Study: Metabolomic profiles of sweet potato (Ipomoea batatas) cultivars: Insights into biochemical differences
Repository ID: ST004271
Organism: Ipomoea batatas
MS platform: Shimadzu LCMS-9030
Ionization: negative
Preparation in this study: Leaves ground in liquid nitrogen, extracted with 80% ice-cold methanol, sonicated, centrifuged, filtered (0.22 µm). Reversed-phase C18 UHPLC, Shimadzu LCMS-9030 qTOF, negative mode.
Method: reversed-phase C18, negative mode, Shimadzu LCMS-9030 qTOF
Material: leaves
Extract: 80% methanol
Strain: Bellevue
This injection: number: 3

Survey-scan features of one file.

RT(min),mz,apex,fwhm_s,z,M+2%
4.32,409.4239,3.6e3,5,2,-
4.32,409.3492,3.4e3,5,3,-
4.32,596.0813,2.3e3,4,-,-
4.32,410.3558,2.1e3,6,3,-
4.32,410.8104,1.8e3,6,1,-
4.32,410.7477,1.8e3,6,-,-
4.32,410.9641,1.4e3,6,3,-
4.32,411.7527,1.2e3,5,1,-
4.32,411.2760,1.2e3,6,-,-
4.32,406.9691,9.7e2,2,-,-
4.32,409.7772,3.2e3,5,-,-
4.32,410.3759,2.5e3,5,2,-
4.32,409.8962,2.2e3,6,3,-
4.32,659.1667,1.9e3,4,1,-
4.32,410.5873,1.4e3,6,-,-
4.32,411.2343,1.2e3,7,-,-
4.32,701.2130,1.1e3,3,-,-
4.32,411.6589,1.0e3,7,-,-
4.32,407.2313,9.4e2,2,-,-
4.32,857.0114,9.0e2,6,-,-
4.32,409.3242,3.2e3,5,3,-
4.32,410.3305,2.8e3,6,3,-
4.32,410.4981,2.6e3,5,-,-
4.32,329.9950,2.2e3,1,-,-
4.32,764.1241,1.2e3,7,-,-
4.32,411.5303,1.1e3,5,-,-
4.32,407.1727,1.0e3,2,-,-
4.32,641.2463,1.0e3,2,-,-
4.32,298.9228,1.0e3,2,-,-
4.33,409.5524,3.9e3,3,-,-
4.33,945.2525,2.7e3,4,1,-
4.33,941.3142,2.2e3,4,1,43
4.33,611.2394,1.9e3,3,1,-
4.33,975.2676,1.7e3,3,1,-
4.33,410.1814,2.1e3,6,2,-
4.33,511.1826,1.5e3,6,-,-
4.33,412.1052,9.6e2,5,-,-
4.33,947.1347,9.1e2,3,-,-
4.34,410.3038,2.3e3,6,-,-
4.34,921.2150,1.7e3,5,1,-
4.34,409.9940,2.4e3,2,-,-
4.34,900.3135,1.9e3,4,1,-
4.34,411.1326,1.8e3,7,-,-
4.34,863.0201,1.0e3,7,-,-
4.34,408.9287,1.2e3,3,-,-
4.34,939.3027,1.2e3,4,-,-
4.34,759.0841,1.1e3,3,-,-
4.35,375.2032,2.4e3,6,1,-
4.35,745.2404,1.8e3,5,1,-
4.35,623.2440,1.1e3,3,-,-
4.35,411.2115,9.8e2,8,-,-
4.35,349.0506,2.6e3,5,1,-
4.35,576.2557,1.0e3,3,-,-
4.35,603.3009,9.5e2,3,-,-
4.35,432.0096,1.1e3,10,-,-
4.36,409.3170,1.9e3,1,-,-
4.36,478.0147,1.5e3,10,-,-
4.36,711.3597,1.0e3,13,-,-
4.36,490.2819,3.2e3,5,-,-
4.36,298.9396,1.7e3,2,-,-
4.36,743.2582,1.6e3,4,1,-
4.37,709.3473,2.1e3,8,-,-
4.37,565.2376,1.8e3,5,-,-
4.37,433.2082,1.3e3,8,-,-
4.37,417.2140,1.0e3,5,-,-
4.37,581.2118,9.2e2,3,-,-
4.37,665.4157,1.6e3,4,1,-
4.37,368.1581,1.0e3,7,-,-
4.38,400.1830,1.8e3,8,-,-
4.38,710.3487,9.3e2,6,-,-
4.38,785.3658,9.2e2,1,-,-
4.38,759.2898,2.4e3,5,1,-
4.38,665.4320,1.6e3,2,-,-
4.38,409.4794,1.6e3,3,-,-
4.38,915.3024,1.2e3,2,-,-
4.38,498.9942,1.2e3,7,-,-
4.38,505.2293,1.1e3,6,-,-
4.38,447.2244,1.8e3,5,-,-
4.38,576.2639,1.4e3,4,-,-
4.38,467.1949,1.0e3,4,-,-
4.39,715.2993,1.6e3,5,1,-
4.39,547.3137,1.2e3,9,-,-
4.39,478.1838,1.2e3,5,-,-
4.39,711.2673,1.1e3,6,-,-
4.39,409.7049,1.0e3,2,-,-
4.39,809.3261,1.2e3,7,-,-
4.40,367.1532,3.8e3,7,-,-
4.40,409.1450,3.0e3,5,-,-
4.40,483.2014,2.8e3,5,-,-
4.40,453.2204,2.1e3,7,-,-
4.40,669.2792,1.3e3,5,-,-
4.40,939.6447,1.3e3,10,1,-
4.40,409.4430,1.2e3,3,-,-
4.40,515.2336,1.4e3,1,-,-
4.40,410.1330,9.0e2,2,-,-
4.41,661.2522,3.2e3,7,1,-
4.41,589.3240,2.4e3,10,1,-
4.41,515.2495,1.7e3,3,-,-
4.41,617.2645,1.5e3,8,-,-
4.41,469.2289,1.3e3,6,-,-
4.41,485.2001,1.2e3,5,-,-
4.41,689.2788,1.1e3,5,-,-
4.41,434.2174,1.1e3,5,-,-
4.41,541.2662,1.0e3,7,-,-
4.41,455.2285,2.6e3,5,-,-
4.41,451.2106,1.9e3,6,1,-
4.41,409.7703,1.0e3,2,-,-
4.41,409.3239,9.8e2,1,-,-
4.41,885.2943,9.6e2,4,-,-
4.41,531.1156,9.0e2,11,-,-
4.41,395.1387,3.5e3,8,1,-
4.41,578.2792,3.0e3,8,-,-
4.41,517.1266,2.2e3,30,-,-
4.41,501.2352,1.9e3,6,-,-
4.41,481.1396,1.7e3,5,-,-
4.42,620.2817,1.6e3,9,-,-
4.42,989.3145,9.4e2,5,-,-
4.42,687.2644,2.1e3,7,1,-
4.42,499.2191,1.7e3,5,-,-
4.42,763.2598,9.3e2,8,-,-
4.42,594.2363,2.7e3,5,1,-
4.43,337.1331,2.6e3,5,-,-
4.43,567.2581,2.1e3,10,-,-
4.44,621.1514,1.3e3,2,-,-
4.44,665.4511,1.3e3,3,-,-
4.44,572.3790,1.1e3,4,-,-
4.44,605.3186,9.2e2,9,-,-
4.44,371.1385,1.9e3,5,-,-
4.44,757.2743,1.5e3,5,1,-
4.44,713.4754,1.3e3,7,-,-
4.44,591.2643,1.3e3,4,-,-
4.44,631.2080,1.1e3,5,-,-
4.44,531.2823,1.6e3,11,-,-
4.44,789.3006,1.2e3,5,-,-
4.45,713.2874,1.2e3,5,-,-
4.45,328.9887,1.1e3,2,-,-
4.45,569.2568,9.6e2,9,-,-
4.45,387.2025,9.5e2,6,-,-
4.45,639.2137,9.5e2,5,-,-
4.45,407.1388,2.1e3,5,-,-
4.45,515.2512,1.7e3,3,-,-
4.45,293.1065,1.6e3,7,-,-
4.45,601.2673,1.3e3,15,-,-
4.45,581.2862,1.2e3,5,-,-
4.45,401.0889,1.1e3,5,-,-
4.46,625.1424,2.6e3,41,-,-
4.46,665.4326,1.5e3,3,-,-
4.46,659.2393,1.2e3,7,-,-
4.46,677.2841,1.2e3,8,-,-
4.46,902.3310,1.0e3,4,-,-
4.46,490.2667,1.6e3,5,-,-
4.46,554.2307,1.2e3,5,-,-
4.46,707.3304,9.1e2,8,-,-
4.47,409.1305,1.4e3,4,-,-
4.47,557.1707,9.4e2,9,-,-
4.47,587.3092,1.0e3,9,-,-
4.47,415.2710,9.9e2,3,-,-
4.47,917.2538,9.1e2,10,-,-
4.47,494.2154,1.1e3,2,-,-
4.48,537.1994,2.9e3,5,1,-
4.48,583.2171,2.2e3,7,1,-
4.48,494.3041,1.7e3,4,-,-
4.48,621.2143,1.4e3,7,-,-
4.48,559.2565,1.3e3,5,-,-
4.48,971.4878,2.7e3,4,1,-
4.48,561.2745,1.9e3,5,-,-
4.48,444.2335,1.4e3,7,-,-
4.48,357.0617,1.3e3,4,-,-
4.48,615.2537,1.1e3,8,-,-
4.48,671.2723,9.4e2,4,-,-
4.48,515.2181,9.0e2,2,-,-
4.49,451.2031,1.5e3,3,-,-
4.49,491.2860,1.4e3,7,-,-
4.49,567.2225,1.2e3,5,-,-
4.49,749.3423,1.2e3,4,-,-
4.49,626.1461,1.0e3,10,-,-
4.49,641.2293,1.9e3,7,1,-
4.49,533.2975,1.3e3,5,-,-
4.49,560.2846,1.3e3,3,-,-
4.49,643.2386,9.5e2,3,-,-
4.49,441.2503,3.3e3,9,1,-
4.49,509.2373,1.3e3,5,-,-
4.49,993.4702,1.2e3,3,1,-
4.49,354.0917,1.0e3,14,-,-
4.49,493.1754,9.7e2,4,-,-
4.49,931.4423,9.6e2,6,-,-
4.50,887.4269,3.2e3,5,1,18
4.50,593.2249,1.3e3,7,-,-
4.50,909.4130,1.1e3,3,1,-
4.50,523.2414,1.0e3,5,-,-
4.50,469.1702,1.0e3,6,-,-
4.50,578.2912,9.9e2,2,-,-
4.50,423.1643,2.3e3,2,-,-
4.50,427.2342,2.1e3,11,1,-
4.50,666.3227,2.0e3,3,1,-
4.50,383.1384,1.7e3,5,-,-
4.50,499.1594,1.1e3,5,-,-
4.50,969.4721,1.0e3,6,-,-
4.51,515.2684,1.0e3,2,-,-
4.51,424.1488,1.5e3,7,-,-
